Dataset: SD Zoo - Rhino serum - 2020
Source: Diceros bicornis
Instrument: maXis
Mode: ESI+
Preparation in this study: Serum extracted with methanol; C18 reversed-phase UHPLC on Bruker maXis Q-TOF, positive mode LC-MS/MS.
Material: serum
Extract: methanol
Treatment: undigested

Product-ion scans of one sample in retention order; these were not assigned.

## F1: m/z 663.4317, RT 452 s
103.078/36 | 133.087/63
147.103/83 | 181.081/35
191.130/58 | 195.097/37
268.131/59 | 311.147/41
371.204/50 | 474.288/35
549.323/36 | 660.400/49
661.414/41 | 661.906/82
663.432/999

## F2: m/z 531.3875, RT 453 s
137.060/88 | 197.079/47
213.114/58 | 249.187/48
311.146/51 | 350.191/47
359.219/55 | 531.387/999

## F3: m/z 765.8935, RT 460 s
89.059/38 | 119.052/20
133.086/124 | 147.045/38
149.058/21 | 163.078/25
177.114/43 | 178.112/20
195.104/21 | 207.105/39
300.057/20 | 329.167/52
765.892/999

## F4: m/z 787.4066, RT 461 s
89.061/40 | 119.056/26
133.087/84 | 181.081/31
255.127/27 | 787.407/999

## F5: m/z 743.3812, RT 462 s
89.061/18 | 101.060/23
123.040/19 | 129.090/27
133.086/42 | 144.077/14
177.112/29 | 210.118/14
225.075/19 | 237.108/17
665.429/15 | 693.423/15
743.377/999

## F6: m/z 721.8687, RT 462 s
89.060/34 | 129.089/20
133.087/35 | 137.057/36
138.066/17 | 144.074/27
147.048/22 | 159.101/15
163.078/23 | 177.113/19
181.082/15 | 221.141/18
224.098/14 | 299.064/16
341.157/16 | 367.174/15
718.471/16 | 718.781/26
719.457/31 | 720.174/15
721.866/999

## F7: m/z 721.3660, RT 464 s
85.060/41 | 123.043/59
133.085/43 | 137.055/39
223.101/45 | 235.128/45
296.157/39 | 299.163/45
327.149/41 | 353.192/44
367.207/48 | 718.441/65
719.471/53 | 721.366/999

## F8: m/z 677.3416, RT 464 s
89.060/26 | 133.087/44
157.124/19 | 177.095/16
177.114/30 | 179.106/16
189.092/16 | 209.083/22
225.044/16 | 271.119/16
329.201/18 | 674.097/125
674.432/94 | 674.763/99
675.096/82 | 675.445/28
677.340/999

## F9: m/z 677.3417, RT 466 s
123.043/35 | 133.088/33
144.079/31 | 163.082/23
179.101/26 | 401.214/23
674.102/77 | 674.426/109
674.760/47 | 675.109/24
675.437/52 | 677.343/999

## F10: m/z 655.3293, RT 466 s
89.062/64 | 103.075/22
129.093/35 | 133.086/26
147.045/27 | 151.072/21
177.110/33 | 201.147/21
237.106/21 | 295.153/35
301.170/21 | 309.131/19
323.145/28 | 343.222/23
653.381/20 | 655.326/999

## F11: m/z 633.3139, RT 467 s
75.030/31 | 87.044/28
89.061/58 | 103.018/27
123.041/28 | 133.088/51
147.101/29 | 177.112/45
195.099/28 | 201.150/34
209.080/59 | 223.095/26
299.064/26 | 329.179/25
630.077/38 | 630.403/53
631.063/31 | 631.402/27
633.315/999

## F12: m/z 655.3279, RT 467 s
87.045/38 | 133.087/74
147.105/48 | 193.083/76
213.112/66 | 221.117/44
223.096/37 | 266.161/40
287.187/47 | 341.160/106
655.325/999

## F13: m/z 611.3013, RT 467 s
89.062/73 | 123.081/61
137.058/45 | 177.117/46
181.083/48 | 197.083/59
223.095/44 | 309.144/47
321.174/42 | 353.159/44
609.320/55 | 611.300/999

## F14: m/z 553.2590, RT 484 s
123.041/35 | 137.060/36
181.081/27 | 193.086/41
210.090/34 | 221.121/28
223.096/36 | 237.113/31
253.110/29 | 267.120/28
291.159/44 | 297.134/28
307.151/29 | 419.178/39
420.187/45 | 550.633/74
551.641/47 | 553.257/999

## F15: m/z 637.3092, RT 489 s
147.117/84 | 166.088/37
209.081/38 | 237.108/58
239.042/36 | 295.116/43
336.976/37 | 337.026/260
338.030/69 | 381.182/35
393.087/409 | 394.097/52
469.116/87 | 525.182/385
526.190/116 | 581.243/999
582.244/309 | 583.246/102
634.743/33 | 635.078/112
635.409/70 | 635.753/57
637.312/321

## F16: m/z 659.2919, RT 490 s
164.921/33 | 179.067/39
197.083/37 | 235.129/32
323.145/46 | 367.196/32
657.390/51 | 659.289/999

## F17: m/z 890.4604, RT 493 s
133.088/102 | 175.098/65
193.082/52 | 277.142/56
295.153/54 | 459.192/62
888.504/73 | 888.561/61
890.457/999

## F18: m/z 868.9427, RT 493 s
119.053/54 | 133.088/40
188.104/32 | 237.111/45
251.130/45 | 868.943/999

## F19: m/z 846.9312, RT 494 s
123.043/38 | 133.086/75
844.548/32 | 845.424/39
846.930/999

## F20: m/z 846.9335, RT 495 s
123.042/26 | 197.081/24
221.144/20 | 256.820/20
282.062/20 | 297.123/20
844.552/20 | 846.930/999

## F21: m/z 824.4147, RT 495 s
89.061/76 | 123.042/40
177.114/52 | 296.165/26
353.196/29 | 483.259/25
824.417/999

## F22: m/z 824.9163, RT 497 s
163.084/36 | 179.106/42
181.086/34 | 183.069/37
237.111/48 | 238.118/35
255.120/40 | 369.189/77
413.178/41 | 824.917/999

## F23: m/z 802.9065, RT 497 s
123.042/48 | 133.084/46
145.067/23 | 165.052/27
193.085/27 | 195.101/30
197.077/24 | 237.114/71
267.114/28 | 295.156/54
311.151/49 | 327.146/22
385.183/27 | 415.194/27
427.229/30 | 437.222/30
443.227/35 | 800.857/27
802.902/999

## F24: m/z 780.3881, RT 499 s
123.045/35 | 133.089/35
147.046/23 | 163.077/22
181.086/23 | 237.107/21
255.123/27 | 260.994/22
329.154/21 | 341.157/22
401.229/21 | 437.202/20
483.260/20 | 780.391/999

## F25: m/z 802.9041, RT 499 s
123.041/59 | 133.087/59
181.087/47 | 197.081/61
237.111/48 | 251.131/54
267.160/43 | 323.148/53
331.183/43 | 369.188/46
383.165/55 | 401.224/45
467.261/44 | 802.904/999

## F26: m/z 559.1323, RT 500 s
80.949/76 | 123.043/47
123.083/37 | 125.061/36
181.083/42 | 195.099/71
197.080/106 | 223.096/74
235.133/38 | 237.112/100
357.066/41 | 556.334/38
557.294/37 | 559.131/999

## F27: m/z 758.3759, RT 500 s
123.042/34 | 133.088/43
137.057/51 | 177.116/38
193.084/28 | 197.082/41
237.110/61 | 253.104/38
311.142/23 | 323.153/28
387.205/21 | 652.900/20
758.376/999

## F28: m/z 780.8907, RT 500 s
163.080/61 | 181.084/87
195.100/79 | 237.114/90
255.126/60 | 291.162/70
295.150/70 | 407.206/77
714.854/71 | 780.888/999

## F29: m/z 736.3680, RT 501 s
137.058/42 | 149.046/28
211.092/24 | 221.083/23
251.133/22 | 295.151/22
327.175/23 | 386.891/21
736.362/999

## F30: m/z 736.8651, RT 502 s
123.043/50 | 147.051/36
177.111/48 | 195.104/50
679.382/34 | 733.462/43
736.864/999

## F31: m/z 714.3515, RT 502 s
123.042/59 | 137.059/24
163.083/31 | 181.083/23
193.084/27 | 195.067/23
200.117/24 | 235.134/24
237.106/34 | 283.112/34
295.153/40 | 357.154/23
403.329/24 | 409.224/26
714.349/999

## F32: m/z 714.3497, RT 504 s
123.040/117 | 193.089/73
207.108/109 | 209.080/127
295.153/83 | 329.159/131
381.301/85 | 711.384/74
714.348/999

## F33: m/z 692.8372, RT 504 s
89.062/36 | 147.047/36
181.083/58 | 189.055/36
285.139/45 | 293.168/40
329.156/34 | 361.239/38
689.465/43 | 692.837/999

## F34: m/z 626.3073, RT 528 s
123.044/14 | 123.079/17
209.080/19 | 223.099/19
237.113/19 | 247.925/15
253.140/14 | 295.155/19
331.953/21 | 341.162/21
369.191/22 | 393.977/19
394.978/18 | 413.978/22
415.983/16 | 456.994/23
475.991/24 | 476.999/24
478.000/31 | 478.989/51
540.011/32 | 541.010/134
542.011/15 | 559.025/31
622.031/47 | 623.034/999
624.036/266 | 626.315/15

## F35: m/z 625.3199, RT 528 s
269.939/10 | 289.945/13
311.953/12 | 331.956/21
351.961/13 | 393.973/25
413.980/20 | 415.974/16
455.990/23 | 475.998/31
477.990/52 | 540.009/139
541.009/24 | 558.019/41
622.031/999 | 623.034/262

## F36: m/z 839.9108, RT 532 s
123.043/82 | 137.059/60
181.085/63 | 194.087/43
209.076/44 | 211.091/58
237.112/57 | 267.127/56
411.202/54 | 469.245/42
839.912/999

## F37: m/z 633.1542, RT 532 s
121.065/39 | 123.042/63
197.079/127 | 227.092/39
271.114/44 | 293.174/50
295.152/42 | 327.142/57
329.159/78 | 357.147/38
631.331/66 | 631.426/40
633.150/999

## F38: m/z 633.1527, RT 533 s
123.042/104 | 163.072/45
181.085/35 | 195.104/57
197.081/92 | 209.082/44
227.038/35 | 235.121/47
237.110/64 | 255.120/50
269.003/46 | 285.008/37
295.147/46 | 307.135/34
309.128/45 | 325.163/84
345.160/38 | 346.786/37
351.182/37 | 357.064/73
369.188/36 | 385.184/46
387.199/48 | 631.283/45
631.339/54 | 631.424/51
631.465/61 | 633.152/999

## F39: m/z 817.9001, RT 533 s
137.057/70 | 181.083/88
193.090/70 | 209.084/76
269.140/89 | 327.139/89
340.780/67 | 353.200/78
369.196/72 | 385.217/79
397.183/78 | 399.205/93
423.197/76 | 439.232/79
457.239/66 | 815.430/85
817.896/999

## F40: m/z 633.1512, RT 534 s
123.042/34 | 177.090/26
181.086/28 | 193.088/45
195.096/24 | 197.078/52
221.115/24 | 223.066/41
225.065/42 | 237.115/28
242.846/39 | 251.127/26
285.012/33 | 287.007/43
293.158/25 | 295.154/48
297.136/27 | 299.066/54
311.149/44 | 323.152/30
329.158/69 | 333.164/27
355.065/28 | 356.069/37
357.071/71 | 358.063/27
631.341/36 | 633.151/999

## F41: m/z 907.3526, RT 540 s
295.163/7 | 515.197/12
886.378/7 | 907.352/999

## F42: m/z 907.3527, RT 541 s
515.201/7 | 886.377/5
887.370/7 | 907.354/999

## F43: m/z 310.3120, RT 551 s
81.071/400 | 83.087/305
93.071/400 | 95.088/636
97.102/272 | 111.080/462
114.090/436 | 121.102/390
123.044/367 | 137.058/416
165.051/367 | 179.071/373
181.081/419 | 184.884/252
237.110/999 | 251.125/400
268.300/410 | 310.315/563

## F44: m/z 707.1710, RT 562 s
123.044/77 | 137.059/60
139.076/29 | 179.106/40
181.081/31 | 195.101/35
197.077/44 | 235.096/29
237.112/41 | 239.091/30
265.106/33 | 285.011/29
295.155/45 | 299.062/27
305.137/27 | 309.173/48
311.146/32 | 325.161/52
329.163/30 | 341.019/29
351.182/35 | 355.072/36
357.068/45 | 367.181/30
369.189/29 | 421.236/33
705.390/52 | 707.170/999

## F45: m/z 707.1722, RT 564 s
123.041/42 | 137.058/18
181.084/24 | 184.887/22
191.070/24 | 195.102/19
209.080/35 | 211.097/21
223.097/13 | 225.062/20
237.110/38 | 251.125/16
255.127/15 | 269.138/13
286.010/16 | 287.011/14
299.062/17 | 311.148/16
343.023/16 | 355.071/25
356.072/32 | 357.070/37
358.074/27 | 360.034/14
361.028/36 | 403.194/13
705.489/19 | 707.171/999

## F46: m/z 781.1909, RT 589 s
137.058/43 | 165.055/35
181.084/43 | 195.099/49
197.078/55 | 209.080/38
211.094/31 | 237.113/40
239.126/31 | 251.122/25
269.137/32 | 295.152/70
299.059/26 | 311.146/26
323.152/41 | 327.145/25
356.072/72 | 357.073/47
358.065/46 | 360.032/42
367.179/27 | 371.108/25
381.191/35 | 385.184/38
413.184/36 | 425.213/36
431.099/34 | 781.186/999

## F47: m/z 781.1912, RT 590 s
121.065/21 | 123.041/51
179.069/23 | 179.106/22
181.088/27 | 197.077/36
216.926/20 | 223.062/30
223.096/22 | 235.132/21
251.093/20 | 255.119/27
265.105/23 | 269.137/28
281.057/22 | 285.012/27
295.154/47 | 299.065/52
307.151/29 | 329.158/33
355.071/55 | 356.068/40
357.070/44 | 361.024/21
371.100/24 | 417.034/21
425.214/33 | 781.189/999

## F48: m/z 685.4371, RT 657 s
123.044/30 | 137.058/16
181.084/15 | 193.084/14
197.081/15 | 209.081/17
211.092/15 | 216.924/11
221.114/12 | 223.092/9
226.953/9 | 237.111/21
251.125/14 | 255.122/24
267.116/11 | 295.148/13
313.163/11 | 323.149/17
325.162/10 | 329.161/21
351.181/12 | 353.155/8
365.155/10 | 369.192/14
383.206/9 | 385.187/11
683.425/12 | 685.437/999

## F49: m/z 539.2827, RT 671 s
123.042/319 | 137.058/88
177.087/85 | 179.068/78
181.083/126 | 193.084/123
195.101/110 | 209.079/101
221.117/108 | 223.094/116
235.132/105 | 237.111/317
251.128/119 | 267.122/88
279.121/93 | 281.296/126
282.279/999 | 283.282/134
293.137/133 | 293.176/67
295.154/181 | 299.306/146
311.144/104 | 351.179/110
409.221/78 | 537.264/132
537.304/100 | 539.284/141

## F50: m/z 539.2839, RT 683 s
123.043/111 | 137.058/53
179.068/95 | 181.083/88
195.099/117 | 209.080/124
221.115/52 | 223.097/44
235.130/64 | 237.112/185
251.127/102 | 267.120/62
277.140/72 | 279.160/44
281.297/182 | 282.281/999
283.282/212 | 293.169/66
295.115/46 | 295.152/120
299.305/107 | 307.149/51
309.164/45 | 335.186/49
351.178/80 | 409.224/47
536.614/45 | 537.261/88

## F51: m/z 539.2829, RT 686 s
123.041/298 | 179.068/131
179.105/90 | 181.084/200
193.085/119 | 195.099/143
200.954/108 | 221.118/85
223.097/178 | 233.117/106
235.128/146 | 237.110/234
251.124/103 | 253.105/105
253.142/125 | 267.122/111
281.294/82 | 282.280/999
283.282/239 | 293.135/133
295.152/273 | 299.305/263
300.312/79 | 309.171/106
351.176/87 | 353.200/103
537.296/202 | 539.282/258
